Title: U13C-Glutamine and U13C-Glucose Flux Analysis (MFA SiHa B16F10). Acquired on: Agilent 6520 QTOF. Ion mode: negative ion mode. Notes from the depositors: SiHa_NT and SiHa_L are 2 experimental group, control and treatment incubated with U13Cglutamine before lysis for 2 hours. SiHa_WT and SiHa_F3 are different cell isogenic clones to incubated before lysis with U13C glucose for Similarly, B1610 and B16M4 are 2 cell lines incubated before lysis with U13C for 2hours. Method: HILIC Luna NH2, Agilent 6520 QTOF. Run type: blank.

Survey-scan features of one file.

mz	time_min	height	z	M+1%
407.163	2.79	9.2e2	-	-
192.905	2.79	7.6e2	-	-
233.046	2.83	1.4e3	-	-
275.108	2.84	1.1e3	-	-
329.095	2.86	7.8e2	-	-
407.158	2.88	1.0e3	-	-
132.937	2.89	9.9e2	-	-
444.128	2.91	9.8e2	-	-
325.033	2.94	1.6e3	-	-
270.881	2.94	1.1e3	-	-
433.322	2.94	8.9e2	-	-
134.972	2.99	8.8e2	-	-
94.980	3.04	7.9e2	-	-
418.071	3.06	9.2e2	-	-
241.218	3.06	7.9e2	-	-
349.238	3.08	1.4e3	-	-
469.284	3.08	7.4e2	-	-
335.224	3.09	1.8e3	1	20
351.221	3.09	1.6e3	-	-
209.068	3.09	1.1e3	-	-
192.904	3.09	8.3e2	-	-
321.209	3.11	1.7e3	-	-
395.248	3.11	1.3e3	1	38
409.248	3.11	1.1e3	-	-
323.193	3.11	9.7e2	-	-
381.232	3.13	1.3e3	-	-
465.296	3.13	1.2e3	-	-
439.275	3.13	8.7e2	-	-
425.258	3.13	8.3e2	-	-
337.206	3.14	1.6e3	-	-
353.204	3.14	1.2e3	-	-
250.143	3.14	1.2e3	-	-
309.180	3.14	1.1e3	-	-
308.198	3.16	7.7e2	-	-
418.080	3.18	9.0e2	-	-
464.269	3.19	1.2e3	-	-
327.034	3.19	7.9e2	-	-
119.974	3.19	7.4e2	-	-
309.176	3.21	1.2e3	-	-
363.219	3.21	1.1e3	-	-
654.303	3.21	9.3e2	-	-
209.066	3.21	7.7e2	-	-
466.171	3.23	9.8e2	-	-
291.097	3.23	9.1e2	-	-
513.165	3.24	7.4e2	-	-
417.210	3.26	1.1e3	-	-
280.984	3.26	7.4e2	-	-
283.069	3.28	9.2e2	-	-
432.273	3.28	7.5e2	-	-
234.920	3.28	7.5e2	-	-
499.151	3.29	1.4e3	-	-
129.092	3.29	8.7e2	-	-
388.817	3.29	8.0e2	-	-
334.145	3.29	8.0e2	-	-
439.117	3.29	7.6e2	-	-
285.045	3.31	1.7e3	-	-
251.133	3.31	1.2e3	-	-
329.094	3.31	9.1e2	-	-
241.215	3.31	8.8e2	-	-
192.068	3.33	8.7e2	-	-
132.936	3.34	9.1e2	-	-
183.011	3.36	9.7e2	-	-
286.913	3.38	1.1e3	-	-
192.071	3.38	8.8e2	-	-
485.133	3.39	1.7e3	-	-
254.906	3.39	1.0e3	-	-
432.276	3.39	8.7e2	-	-
275.163	3.41	9.4e2	-	-
599.226	3.43	1.2e3	-	-
691.974	3.43	1.1e3	-	-
298.152	3.43	1.0e3	-	-
209.070	3.44	1.2e3	-	-
199.168	3.44	1.0e3	-	-
233.047	3.46	1.5e3	-	-
407.158	3.46	9.3e2	-	-
393.288	3.48	9.3e2	-	-
549.322	3.49	9.4e2	-	-
1030.012	3.49	7.7e2	-	-
409.244	3.51	9.7e2	-	-
205.158	3.51	9.5e2	-	-
549.316	3.53	8.0e2	-	-
274.053	3.54	9.6e2	-	-
326.031	3.58	1.4e3	-	-
208.140	3.58	9.9e2	-	-
254.958	3.58	9.4e2	-	-
418.075	3.58	8.2e2	-	-
339.325	3.59	1.6e3	1	36
291.102	3.59	9.8e2	-	-
272.104	3.61	1.2e3	-	-
339.321	3.63	1.8e3	1	31
409.403	3.64	9.9e2	-	-
311.294	3.64	9.2e2	-	-
345.098	3.64	8.9e2	-	-
177.040	3.66	1.6e3	-	-
274.052	3.66	1.1e3	-	-
221.053	3.69	9.4e2	-	-
134.972	3.69	9.4e2	-	-
199.169	3.69	7.6e2	-	-
379.251	3.73	1.3e3	-	-
215.034	3.73	1.3e3	-	-
270.249	3.73	9.2e2	-	-
253.020	3.74	1.2e3	-	-
339.036	3.74	8.2e2	-	-
310.901	3.74	8.0e2	-	-
325.031	3.76	1.7e3	-	-
286.910	3.76	1.4e3	-	-
272.099	3.76	1.1e3	-	-
329.090	3.76	9.2e2	-	-
291.101	3.78	8.1e2	-	-
393.285	3.78	7.9e2	-	-
958.972	3.78	7.7e2	-	-
261.057	3.79	1.3e3	-	-
327.026	3.79	9.6e2	-	-
265.035	3.83	8.7e2	-	-
423.415	3.83	8.2e2	-	-
345.093	3.83	8.1e2	-	-
266.150	3.84	1.1e3	-	-
121.029	3.86	1.1e3	-	-
354.852	3.86	8.8e2	-	-
212.078	3.89	7.7e2	-	-
329.098	3.89	7.4e2	-	-
138.940	3.91	9.1e2	-	-
293.179	3.94	7.5e2	-	-
285.044	3.96	1.4e3	-	-
409.242	3.96	1.0e3	-	-
286.101	3.96	9.8e2	-	-
228.203	3.96	8.2e2	-	-
275.106	3.98	1.7e3	-	-
466.175	3.98	7.7e2	-	-
235.181	4.01	1.2e3	-	-
192.069	4.01	1.1e3	-	-
130.087	4.01	8.9e2	-	-
327.031	4.01	8.3e2	-	-
211.079	4.03	1.7e3	-	-
274.052	4.03	8.5e2	-	-
407.160	4.03	8.3e2	-	-
138.020	4.03	7.9e2	-	-
386.817	4.04	7.5e2	-	-
233.923	4.06	9.1e2	-	-
367.356	4.08	8.5e2	-	-
418.079	4.09	8.0e2	-	-
223.055	4.09	7.9e2	-	-
352.859	4.09	7.8e2	-	-
418.076	4.11	9.2e2	-	-
221.053	4.11	9.1e2	-	-
220.066	4.11	8.6e2	-	-
248.044	4.11	7.8e2	-	-
225.077	4.11	7.7e2	-	-
286.912	4.13	1.6e3	-	-
409.242	4.14	7.9e2	-	-
304.060	4.14	7.4e2	-	-
263.006	4.16	1.4e3	-	-
176.928	4.16	1.1e3	-	-
388.814	4.16	1.1e3	-	-
254.960	4.19	1.1e3	-	-
299.256	4.23	8.5e2	-	-
361.186	4.23	7.5e2	-	-
286.099	4.24	8.1e2	-	-
393.285	4.26	8.8e2	-	-
354.853	4.26	7.6e2	-	-
200.173	4.28	9.3e2	-	-
409.240	4.28	8.8e2	-	-
138.939	4.28	8.4e2	-	-
209.069	4.29	1.1e3	-	-
241.108	4.29	7.9e2	-	-
288.907	4.33	7.9e2	-	-
192.902	4.34	1.1e3	-	-
358.877	4.34	8.5e2	-	-
311.220	4.34	8.2e2	-	-
389.308	4.36	1.6e3	-	-
270.882	4.38	8.5e2	-	-
150.937	4.38	7.9e2	-	-
352.855	4.39	8.6e2	-	-
332.270	4.41	1.2e3	-	-
256.232	4.41	8.9e2	-	-
327.033	4.41	8.0e2	-	-
115.076	4.43	8.4e2	-	-
261.057	4.46	1.4e3	-	-
185.155	4.46	1.1e3	-	-
345.094	4.48	1.2e3	-	-
263.006	4.49	1.0e3	-	-
215.038	4.49	7.7e2	-	-
185.153	4.51	1.5e3	-	-
347.096	4.51	8.8e2	-	-
225.080	4.51	8.7e2	-	-
270.881	4.53	9.7e2	-	-
94.981	4.53	8.1e2	-	-
290.065	4.53	7.8e2	-	-
253.016	4.54	1.1e3	-	-
334.145	4.56	8.7e2	-	-
138.941	4.56	8.5e2	-	-
293.174	4.58	1.1e3	-	-
138.019	4.59	1.2e3	-	-
237.086	4.59	1.1e3	-	-
274.053	4.59	1.1e3	-	-
215.033	4.59	8.5e2	-	-
272.105	4.63	1.3e3	-	-
266.149	4.63	1.1e3	-	-
185.155	4.64	9.6e2	-	-
263.006	4.66	1.1e3	-	-
318.152	4.66	8.3e2	-	-
389.305	4.68	1.4e3	1	38
334.139	4.69	7.6e2	-	-
290.060	4.71	9.1e2	-	-
205.159	4.71	7.9e2	-	-
275.106	4.73	1.6e3	-	-
409.235	4.74	7.8e2	-	-
327.031	4.76	9.2e2	-	-
345.095	4.81	8.7e2	-	-
352.856	4.81	8.3e2	-	-
121.029	4.81	7.5e2	-	-
599.237	4.83	1.3e3	-	-
129.092	4.83	8.1e2	-	-
248.043	4.83	7.7e2	-	-
274.055	4.84	1.1e3	-	-
202.052	4.84	7.6e2	-	-
180.033	4.86	1.3e3	-	-
274.051	4.86	1.0e3	-	-
176.982	4.88	1.8e3	-	-
407.162	4.88	9.4e2	-	-
254.903	4.88	8.3e2	-	-
319.148	4.88	7.5e2	-	-
388.814	4.89	8.0e2	-	-
156.948	4.91	1.6e3	-	-
253.019	4.91	1.4e3	-	-
310.899	4.91	8.3e2	-	-
880.024	4.93	1.2e3	-	-
199.170	4.93	9.0e2	-	-
261.127	4.93	7.5e2	-	-
272.104	4.94	1.4e3	-	-
367.243	4.96	1.4e3	-	-
418.076	4.96	1.0e3	-	-
285.046	4.98	1.6e3	-	-
275.104	4.99	1.5e3	-	-
227.197	4.99	1.4e3	-	-
352.859	4.99	7.7e2	-	-
337.898	4.99	7.6e2	-	-
248.047	5.01	1.0e3	-	-
263.006	5.03	1.1e3	-	-
209.072	5.03	1.1e3	-	-
286.102	5.03	1.0e3	-	-
266.151	5.09	1.0e3	-	-
409.238	5.09	9.2e2	-	-
221.062	5.09	7.6e2	-	-
235.180	5.11	1.5e3	-	-
318.147	5.13	9.9e2	-	-
254.958	5.16	1.0e3	-	-
174.058	5.18	1.3e3	-	-
134.972	5.18	1.0e3	-	-
286.104	5.18	9.1e2	-	-
291.101	5.19	9.8e2	-	-
304.056	5.21	8.8e2	-	-
274.052	5.23	9.3e2	-	-
205.161	5.23	7.9e2	-	-
213.150	5.24	1.1e3	-	-
254.961	5.24	9.3e2	-	-
202.053	5.28	7.5e2	-	-
465.156	5.29	1.6e3	-	-
110.975	5.29	1.4e3	-	-
635.212	5.29	1.0e3	1	51
288.910	5.29	9.5e2	-	-
225.076	5.29	7.4e2	-	-
326.030	5.31	1.4e3	-	-
327.024	5.31	1.1e3	-	-
329.093	5.31	9.7e2	-	-
261.056	5.33	1.2e3	-	-
221.055	5.33	9.3e2	-	-
325.029	5.34	1.6e3	-	-
134.974	5.34	9.5e2	-	-
286.098	5.34	9.3e2	-	-
409.234	5.34	8.2e2	-	-
138.940	5.36	9.2e2	-	-
345.092	5.38	9.7e2	-	-
176.928	5.38	9.0e2	-	-
233.921	5.38	8.6e2	-	-
334.143	5.43	1.0e3	-	-
519.110	5.43	9.1e2	-	-
465.168	5.44	1.7e3	-	-
286.913	5.44	1.5e3	-	-
327.031	5.44	8.9e2	-	-
209.070	5.44	8.5e2	-	-
241.215	5.44	7.4e2	-	-
234.921	5.46	8.1e2	-	-
286.910	5.48	1.6e3	-	-
254.906	5.49	1.0e3	-	-
318.145	5.49	8.0e2	-	-
325.027	5.51	1.0e3	-	-
327.029	5.51	8.5e2	-	-
199.167	5.53	7.4e2	-	-
285.046	5.54	1.3e3	-	-
274.053	5.54	8.6e2	-	-
254.957	5.54	7.7e2	-	-
361.184	5.61	7.8e2	-	-
61.989	5.63	1.3e3	-	-
358.878	5.63	7.8e2	-	-
192.902	5.64	7.6e2	-	-
253.017	5.66	1.3e3	-	-
272.102	5.66	1.0e3	-	-
209.070	5.66	9.3e2	-	-
257.046	5.68	7.4e2	-	-
270.881	5.69	1.0e3	-	-
466.173	5.69	7.4e2	-	-
186.972	5.71	1.1e3	-	-
212.078	5.71	8.9e2	-	-
873.704	5.71	8.6e2	-	-
286.103	5.73	9.4e2	-	-
227.201	5.74	1.3e3	-	-
241.218	5.76	8.2e2	-	-
205.159	5.76	7.6e2	-	-
345.092	5.78	8.6e2	-	-
121.031	5.78	8.3e2	-	-
880.020	5.79	1.5e3	-	-
212.074	5.79	8.3e2	-	-
199.169	5.79	7.7e2	-	-
254.957	5.81	9.4e2	-	-
289.059	5.83	1.5e3	-	-
272.100	5.83	9.0e2	-	-
386.814	5.83	7.4e2	-	-
435.088	5.84	9.1e2	-	-
270.206	5.84	8.7e2	-	-
277.121	5.86	9.0e2	-	-
129.091	5.86	8.7e2	-	-
186.975	5.86	8.7e2	-	-
289.061	5.88	1.7e3	-	-
263.006	5.88	1.2e3	-	-
233.923	5.88	9.5e2	-	-
270.210	5.88	9.1e2	-	-
253.022	5.91	1.0e3	-	-
337.059	5.91	7.7e2	-	-
254.959	5.98	7.8e2	-	-
466.176	5.99	8.0e2	-	-
325.028	6.03	1.3e3	-	-
174.058	6.04	1.2e3	-	-
291.104	6.04	9.2e2	-	-
233.925	6.04	8.1e2	-	-
345.092	6.04	7.8e2	-	-
225.078	6.06	9.5e2	-	-
209.068	6.06	9.3e2	-	-
290.060	6.06	8.2e2	-	-
352.856	6.06	8.2e2	-	-
407.157	6.08	8.7e2	-	-
465.166	6.09	1.7e3	-	-
261.058	6.09	1.4e3	-	-
211.074	6.11	1.8e3	-	-
305.075	6.11	8.9e2	-	-
266.149	6.11	7.6e2	-	-
233.048	6.13	1.4e3	-	-
270.881	6.13	9.0e2	-	-
286.101	6.14	8.4e2	-	-
210.925	6.16	1.6e3	-	-
254.904	6.16	1.0e3	-	-
241.217	6.19	7.4e2	-	-
209.065	6.23	7.9e2	-	-
388.814	6.24	9.4e2	-	-
409.229	6.24	8.3e2	-	-
266.149	6.28	1.0e3	-	-
254.957	6.28	9.2e2	-	-
319.143	6.28	7.6e2	-	-
291.104	6.29	9.1e2	-	-
345.095	6.31	9.3e2	-	-
466.176	6.33	7.5e2	-	-
186.973	6.34	1.1e3	-	-
256.231	6.34	8.2e2	-	-
233.924	6.36	8.6e2	-	-
234.923	6.36	7.7e2	-	-
418.076	6.39	8.0e2	-	-
173.041	6.41	1.2e3	-	-
409.244	6.41	7.5e2	-	-
329.096	6.44	8.8e2	-	-
215.034	6.44	8.5e2	-	-
138.938	6.44	7.9e2	-	-
635.208	6.48	1.0e3	1	62
286.104	6.48	7.7e2	-	-
291.099	6.49	1.0e3	-	-
272.100	6.51	1.0e3	-	-
334.144	6.51	9.3e2	-	-
274.056	6.51	8.6e2	-	-
261.057	6.53	1.2e3	-	-
354.853	6.53	8.3e2	-	-
227.201	6.54	1.3e3	-	-
266.153	6.56	7.7e2	-	-
409.236	6.58	7.8e2	-	-
407.163	6.61	7.4e2	-	-
263.006	6.63	1.1e3	-	-
212.076	6.63	1.0e3	-	-
121.028	6.63	8.0e2	-	-
285.046	6.64	1.4e3	-	-
327.028	6.64	8.7e2	-	-
284.267	6.66	8.3e2	-	-
215.039	6.66	7.5e2	-	-
345.103	6.69	8.2e2	-	-
358.878	6.69	7.6e2	-	-
235.181	6.71	1.4e3	-	-
132.936	6.71	9.4e2	-	-
263.012	6.74	1.0e3	-	-
304.054	6.74	8.3e2	-	-
266.152	6.76	1.1e3	-	-
241.216	6.78	7.8e2	-	-
442.136	6.81	1.6e3	-	-
209.067	6.81	1.0e3	-	-
